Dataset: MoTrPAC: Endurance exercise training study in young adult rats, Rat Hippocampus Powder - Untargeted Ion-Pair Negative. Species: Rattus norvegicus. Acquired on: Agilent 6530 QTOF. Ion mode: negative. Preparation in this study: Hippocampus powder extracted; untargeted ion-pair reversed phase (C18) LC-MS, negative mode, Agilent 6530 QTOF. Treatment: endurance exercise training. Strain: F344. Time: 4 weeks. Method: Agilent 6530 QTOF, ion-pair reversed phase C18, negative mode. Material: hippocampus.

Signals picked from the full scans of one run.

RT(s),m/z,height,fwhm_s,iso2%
88,802.059,1.2e3,15,-
88,705.089,1.2e3,13,-
89,1050.154,5.0e3,15,-
89,314.028,3.4e3,14,-
89,1088.107,3.0e3,15,-
89,806.071,2.2e3,16,-
89,1114.182,1.8e3,13,-
89,59.015,1.6e3,11,-
89,1110.088,1.6e3,16,-
89,665.051,1.2e3,13,-
89,848.115,1.1e3,14,-
89,562.070,1.1e3,13,-
90,784.088,3.9e3,15,-
90,810.164,2.7e3,12,-
90,669.145,2.0e3,15,-
90,993.231,1.5e3,10,-
90,1134.247,1.5e3,10,-
90,985.125,1.5e3,11,-
90,969.069,1.3e3,17,-
90,987.044,1.2e3,4,-
90,141.016,1.2e3,7,-
90,222.015,1.1e3,13,-
91,1092.202,3.3e3,13,-
91,931.118,2.8e3,16,-
91,989.136,2.2e3,10,-
91,790.098,1.9e3,16,-
91,965.060,1.4e3,14,-
91,1170.109,1.3e3,8,-
91,1104.076,1.3e3,15,-
91,1094.123,1.2e3,17,-
92,1130.154,1.8e3,13,-
92,973.164,1.4e3,10,-
94,303.013,5.0e3,19,-
94,1191.173,4.3e3,15,-
94,726.071,3.5e3,16,-
94,947.089,2.6e3,15,-
94,239.937,2.5e3,18,-
94,174.041,2.3e3,15,-
94,943.073,1.4e3,15,-
94,824.041,1.2e3,13,-
95,1072.136,2.5e3,15,-
95,318.986,2.1e3,16,-
95,1106.076,1.6e3,17,-
95,1084.088,1.2e3,14,-
95,1067.124,1.1e3,13,-
95,963.059,1.1e3,16,-
96,1149.126,4.2e3,13,19
96,986.126,3.5e3,15,-
96,1127.143,2.6e3,15,-
96,1024.077,2.4e3,16,-
96,926.110,1.2e3,13,-
96,1144.031,1.1e3,11,-
97,1008.108,3.9e3,15,-
97,585.051,3.4e3,17,-
97,748.053,3.2e3,9,-
97,742.040,2.9e3,17,-
97,1187.080,2.3e3,12,27
97,1192.174,1.4e3,15,-
97,1064.029,1.1e3,7,-
98,867.090,3.5e3,17,-
98,460.004,3.3e3,17,-
98,883.059,3.2e3,15,-
98,601.021,2.8e3,17,-
98,1030.089,2.7e3,10,-
98,1046.059,2.6e3,19,-
98,1165.097,2.5e3,15,-
98,905.041,2.4e3,17,-
98,889.071,2.2e3,15,-
98,801.971,1.5e3,14,-
98,618.991,1.5e3,16,-
98,1062.025,1.3e3,21,-
98,781.990,1.2e3,9,-
98,1128.059,1.2e3,14,-
99,764.023,2.5e3,16,-
99,607.034,2.2e3,18,-
99,1171.109,1.8e3,14,-
99,1126.058,1.3e3,16,-
99,1084.012,1.3e3,7,-
99,923.010,1.2e3,11,-
99,779.994,1.1e3,13,-
100,927.022,2.4e3,7,-
100,383.097,2.3e3,7,-
100,466.014,1.9e3,18,-
100,1068.042,1.8e3,14,-
100,542.001,1.5e3,13,-
100,786.005,1.4e3,15,-
100,481.988,1.4e3,9,-
100,644.988,1.3e3,11,-
100,1052.076,1.2e3,17,-
100,1090.025,1.1e3,12,-
101,623.004,2.2e3,13,-
101,942.995,1.4e3,6,-
101,1105.991,1.3e3,5,-
104,243.062,2.3e3,7,-
104,401.989,1.2e3,6,-
105,111.020,3.4e3,6,-
105,501.962,1.3e3,5,-
105,319.983,1.2e3,16,-
106,401.985,1.4e3,18,-
108,148.044,3.1e3,9,-
108,563.996,1.3e3,12,-
109,319.077,2.7e3,7,-
109,477.065,1.8e3,7,-
109,375.134,1.5e3,5,-
109,1035.958,1.5e3,9,-
109,233.021,1.4e3,6,-
109,1069.044,1.1e3,7,-
109,395.062,1.1e3,7,-
110,1062.016,3.8e3,4,-
110,230.047,2.9e3,9,-
110,1079.943,2.8e3,4,-
110,1155.977,2.3e3,8,-
110,470.039,1.8e3,10,-
110,388.037,1.5e3,10,-
110,646.007,1.2e3,8,-
110,559.067,1.1e3,5,-
111,143.992,1.7e3,24,-
111,488.011,1.4e3,10,-
111,647.995,1.4e3,9,-
111,552.042,1.3e3,8,-
111,222.080,1.2e3,13,-
111,570.012,1.1e3,11,-
111,306.033,1.1e3,10,-
113,464.020,1.5e3,9,-
113,483.991,1.3e3,18,-
113,565.996,1.1e3,12,-
114,141.017,3.4e3,14,-
115,638.974,1.8e3,21,-
115,299.007,1.7e3,20,-
115,620.999,1.6e3,19,-
115,392.965,1.2e3,21,-
116,480.986,2.1e3,19,-
117,498.981,1.6e3,20,-
118,1040.036,1.6e3,21,-
118,640.966,1.1e3,20,-
119,680.966,1.1e3,9,-
120,220.009,2.0e3,12,-
121,479.005,2.0e3,9,-
121,234.956,1.8e3,9,-
121,490.965,1.8e3,12,-
121,496.973,1.7e3,11,-
121,654.962,1.2e3,9,-
122,293.052,2.2e3,8,-
122,375.024,1.8e3,9,-
122,538.998,1.6e3,12,-
122,580.985,1.4e3,7,-
122,545.015,1.3e3,16,-
122,560.999,1.3e3,14,-
122,414.977,1.3e3,12,-
123,397.006,3.4e3,9,-
123,533.041,1.5e3,8,-
123,321.019,1.5e3,9,-
123,451.037,1.4e3,7,-
123,720.975,1.3e3,20,-
123,494.994,1.3e3,8,-
123,510.935,1.3e3,10,-
124,572.967,1.7e3,11,-
124,554.986,1.6e3,13,-
124,250.972,1.4e3,10,-
124,656.964,1.2e3,8,-
124,736.949,1.2e3,14,-
125,492.954,1.3e3,8,-
125,476.967,1.3e3,16,-
125,472.994,1.2e3,11,-
126,217.003,3.2e3,24,-
126,216.854,2.6e3,19,-
126,463.014,2.6e3,21,-
126,556.972,2.4e3,23,51
126,474.969,1.9e3,24,-
126,381.010,1.8e3,19,-
126,374.992,1.7e3,17,-
126,562.989,1.4e3,24,-
127,234.974,1.9e3,17,-
127,398.982,1.5e3,25,-
129,420.058,1.6e3,11,-
130,513.114,1.2e3,7,-
131,644.209,1.1e3,7,-
132,180.067,4.5e3,10,-
132,491.133,2.9e3,9,-
132,333.143,2.7e3,8,-
132,568.225,1.7e3,8,-
132,480.203,1.4e3,7,-
132,383.127,1.2e3,5,-
132,580.172,1.2e3,5,-
132,694.197,1.1e3,6,-
132,547.148,1.1e3,10,-
133,562.207,2.0e3,6,-
133,409.130,1.9e3,8,-
133,325.041,1.5e3,9,-
134,283.164,2.9e3,6,-
134,530.189,1.8e3,6,-
134,415.148,1.4e3,8,-
134,304.102,1.2e3,6,-
134,573.135,1.2e3,9,-
134,554.057,1.2e3,10,-
134,536.207,1.2e3,5,-
135,452.082,2.7e3,25,-
135,250.952,1.4e3,12,-
135,617.113,1.4e3,21,-
135,612.190,1.3e3,8,-
135,338.056,1.1e3,11,-
136,236.004,1.8e3,12,-
137,381.009,1.6e3,5,-
138,628.043,1.6e3,27,-
138,528.069,1.4e3,23,-
138,480.986,1.3e3,6,-
138,710.048,1.3e3,18,-
138,458.102,1.2e3,25,-
139,534.076,2.1e3,18,-
139,470.055,1.9e3,23,-
139,376.098,1.6e3,21,-
139,616.084,1.5e3,27,-
139,424.136,1.3e3,6,-
140,546.042,1.9e3,27,44
140,288.077,1.8e3,23,-
140,464.036,1.2e3,23,-
142,523.157,3.1e3,14,-
142,99.926,2.3e3,19,-
142,623.132,2.3e3,11,-
142,111.021,1.7e3,11,-
142,699.111,1.4e3,19,-
142,705.131,1.4e3,17,-
142,479.146,1.4e3,9,-
142,517.138,1.3e3,16,-
142,388.051,1.2e3,21,-
142,465.145,1.2e3,8,-
142,687.159,1.1e3,20,-
142,776.205,1.1e3,8,-
143,365.169,3.7e3,10,-
143,402.159,3.6e3,10,-
143,583.301,3.3e3,7,-
143,447.173,3.2e3,8,-
143,589.320,2.6e3,7,-
143,530.198,2.4e3,7,-
143,442.261,2.4e3,8,-
143,529.177,2.2e3,12,-
143,215.065,2.0e3,11,-
143,605.160,1.9e3,23,-
143,540.043,1.8e3,12,-
143,524.265,1.6e3,6,-
143,796.250,1.6e3,6,-
143,599.140,1.6e3,11,-
143,611.179,1.5e3,20,-
143,514.077,1.5e3,14,-
143,325.985,1.5e3,9,-
143,807.179,1.4e3,11,-
143,682.253,1.3e3,16,-
143,802.268,1.3e3,7,-
143,446.066,1.2e3,25,-
143,616.222,1.2e3,5,-
143,700.227,1.2e3,9,-
143,484.161,1.2e3,11,-
143,734.217,1.1e3,6,-
143,588.111,1.1e3,7,-
143,543.125,1.1e3,11,-
144,441.153,4.8e3,8,-
144,518.246,4.2e3,8,-
144,512.227,4.1e3,8,-
144,359.150,4.1e3,8,-
144,594.230,3.6e3,8,-
144,472.125,3.5e3,13,-
144,289.184,3.5e3,8,-
144,696.275,3.3e3,7,-
144,671.322,3.0e3,6,-
144,643.174,3.0e3,10,66
144,558.165,2.9e3,7,-
144,612.203,2.8e3,7,-
144,567.190,2.7e3,9,-
144,377.122,2.6e3,5,-
144,600.249,2.6e3,11,-
144,720.266,2.5e3,7,-
144,541.130,2.5e3,12,-
144,1040.038,2.4e3,57,-
144,448.195,2.4e3,7,-
144,543.199,2.3e3,10,-
144,212.091,2.1e3,22,-
144,694.207,1.9e3,7,-
144,564.181,1.9e3,8,-
144,649.193,1.7e3,8,-
144,683.274,1.7e3,6,-
144,560.148,1.7e3,16,-
144,676.232,1.6e3,16,-
144,432.072,1.6e3,11,-
144,716.245,1.6e3,7,-
144,601.269,1.5e3,6,-
144,747.307,1.5e3,7,-
144,626.209,1.4e3,6,-
144,535.108,1.4e3,19,-
144,847.279,1.3e3,6,-
144,742.395,1.2e3,4,-
144,581.150,1.2e3,7,-
144,867.318,1.2e3,4,-
144,588.212,1.2e3,7,-
144,712.244,1.2e3,5,-
144,765.278,1.2e3,5,-
144,528.200,1.2e3,6,-
144,824.397,1.2e3,5,-
144,689.296,1.1e3,5,-
144,532.193,1.1e3,4,-
144,758.237,1.1e3,16,-
145,512.079,3.4e3,12,-
145,631.220,3.3e3,10,-
145,130.088,3.2e3,9,-
145,702.294,3.0e3,8,-
145,714.246,2.7e3,8,-
145,487.090,2.7e3,8,-
145,665.304,2.4e3,7,-
145,555.236,2.4e3,8,-
145,494.109,2.1e3,13,-
145,536.219,2.1e3,6,-
145,595.339,2.1e3,4,-
145,701.095,2.0e3,11,-
145,565.183,1.9e3,10,-
145,784.294,1.6e3,6,-
145,607.292,1.6e3,4,-
145,500.126,1.5e3,15,-
145,656.175,1.3e3,9,-
145,670.213,1.3e3,8,-
145,379.174,1.3e3,5,-
145,689.137,1.2e3,5,-
145,829.213,1.2e3,5,-
145,665.155,1.2e3,9,-
145,651.189,1.2e3,7,-
145,815.259,1.2e3,4,-
145,852.190,1.1e3,9,-
145,849.351,1.1e3,5,-
145,637.236,1.1e3,7,-
145,681.129,1.1e3,5,-
146,110.025,2.5e3,11,-
146,662.187,2.4e3,10,-
146,459.125,2.3e3,10,-
146,412.112,2.1e3,9,-
146,618.222,1.9e3,8,-
146,566.178,1.6e3,6,-
146,683.119,1.5e3,9,-
146,569.187,1.5e3,7,-
146,725.175,1.4e3,10,-
146,653.203,1.4e3,6,-
146,674.141,1.4e3,9,-
146,436.096,1.4e3,8,-
146,569.091,1.3e3,12,-
146,100.934,1.3e3,14,-
146,659.138,1.3e3,12,-
146,827.221,1.2e3,7,-
146,778.274,1.2e3,8,-
146,878.254,1.2e3,6,-
146,570.094,1.2e3,12,-
146,713.225,1.1e3,7,-
146,688.184,1.1e3,17,-
147,625.201,4.3e3,10,-
147,130.944,4.3e3,25,-
147,430.076,3.5e3,11,-
147,117.929,1.8e3,24,-
147,536.058,1.8e3,13,-
147,588.066,1.4e3,9,-
147,634.056,1.3e3,11,-
147,738.175,1.3e3,9,-
147,696.125,1.2e3,9,-
147,809.246,1.1e3,7,-
148,554.128,3.2e3,15,-
148,360.999,3.1e3,16,-
148,576.110,3.0e3,11,-
148,490.098,2.3e3,12,-
148,572.099,2.2e3,13,-
148,552.057,2.0e3,27,-
148,647.182,2.0e3,11,-
148,585.098,1.4e3,9,-
148,545.044,1.3e3,10,-
148,416.016,1.3e3,15,-
148,565.031,1.2e3,5,-
148,658.117,1.1e3,7,-
148,574.095,1.1e3,12,-
149,509.113,4.0e3,12,-
149,543.050,3.2e3,9,-
149,370.080,3.1e3,19,-
149,429.050,1.7e3,15,-
149,347.048,1.7e3,11,-
149,516.990,1.7e3,12,-
149,407.067,1.6e3,10,-
149,591.114,1.5e3,15,-
149,592.077,1.5e3,6,-
149,612.041,1.3e3,8,-
149,707.113,1.1e3,4,-
149,510.077,1.1e3,13,-
150,325.065,4.1e3,15,-
150,401.052,3.3e3,15,-
150,441.006,2.7e3,14,-
150,610.065,2.1e3,8,-
150,523.009,2.1e3,8,-
150,483.053,2.0e3,7,-
150,134.047,1.9e3,11,-
150,594.080,1.3e3,4,-
150,382.981,1.3e3,12,-
150,1079.940,1.1e3,23,-
151,505.034,2.8e3,8,-
151,132.924,2.0e3,15,-
151,692.055,1.3e3,8,-
151,610.055,1.3e3,11,-
152,423.033,2.7e3,9,-
152,538.983,1.9e3,5,-
